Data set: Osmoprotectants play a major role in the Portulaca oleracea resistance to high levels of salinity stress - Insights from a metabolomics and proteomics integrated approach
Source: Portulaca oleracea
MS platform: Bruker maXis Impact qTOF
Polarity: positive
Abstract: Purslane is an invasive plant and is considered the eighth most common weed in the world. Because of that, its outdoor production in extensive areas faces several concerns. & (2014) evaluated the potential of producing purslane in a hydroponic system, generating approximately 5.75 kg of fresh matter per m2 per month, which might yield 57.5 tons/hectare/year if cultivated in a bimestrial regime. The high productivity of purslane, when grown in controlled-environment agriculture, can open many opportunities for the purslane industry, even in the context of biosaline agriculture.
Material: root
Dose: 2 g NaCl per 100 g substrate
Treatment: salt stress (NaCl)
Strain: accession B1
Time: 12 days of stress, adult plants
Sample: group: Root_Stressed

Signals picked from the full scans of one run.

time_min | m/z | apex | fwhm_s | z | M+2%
1.04 | 317.1 | 1.1e3 | 3 | - | -
1.04 | 362.9 | 9.3e2 | 6 | - | -
1.04 | 397.3 | 8.4e2 | 10 | - | -
1.06 | 338.3 | 2.2e3 | 9 | - | -
1.07 | 720.2 | 9.2e2 | 4 | - | -
1.08 | 301.1 | 1.9e3 | 3 | - | -
1.08 | 432.3 | 9.6e2 | 6 | - | -
1.08 | 300.1 | 9.6e2 | 13 | - | -
1.08 | 291.2 | 9.2e2 | 19 | - | -
1.08 | 307.2 | 2.2e3 | 14 | - | -
1.08 | 310.9 | 1.8e3 | 7 | - | -
1.08 | 339.3 | 9.0e2 | 16 | - | -
1.09 | 371.3 | 2.5e3 | 2 | - | -
1.09 | 304.3 | 8.5e2 | 3 | - | -
1.10 | 415.2 | 2.3e3 | 4 | - | -
1.10 | 309.2 | 1.7e3 | 4 | - | -
1.10 | 343.2 | 8.8e2 | 3 | - | -
1.11 | 335.2 | 1.8e3 | 2 | - | -
1.11 | 431.2 | 9.9e2 | 31 | - | -
1.12 | 316.3 | 1.9e3 | 2 | - | -
1.12 | 416.2 | 1.1e3 | 3 | - | -
1.12 | 331.9 | 8.8e2 | 18 | - | -
1.13 | 357.1 | 1.5e3 | 4 | - | -
1.13 | 506.9 | 8.3e2 | 17 | - | -
1.14 | 325.1 | 1.8e3 | 4 | - | -
1.14 | 362.9 | 1.8e3 | 6 | - | -
1.14 | 349.2 | 1.2e3 | 9 | - | -
1.15 | 301.1 | 1.7e3 | 5 | - | -
1.15 | 311.1 | 1.7e3 | 3 | - | -
1.15 | 294.2 | 1.2e3 | 9 | - | -
1.15 | 297.2 | 9.4e2 | 8 | - | -
1.16 | 471.8 | 1.1e3 | 4 | - | -
1.16 | 722.5 | 9.6e2 | 5 | - | -
1.16 | 839.1 | 8.2e2 | 2 | - | -
1.17 | 340.3 | 1.4e3 | 4 | - | -
1.17 | 512.4 | 9.0e2 | 6 | - | -
1.17 | 373.9 | 8.7e2 | 24 | - | -
1.18 | 293.2 | 2.2e3 | 4 | - | -
1.18 | 307.2 | 1.9e3 | 3 | - | -
1.18 | 424.4 | 1.1e3 | 10 | - | -
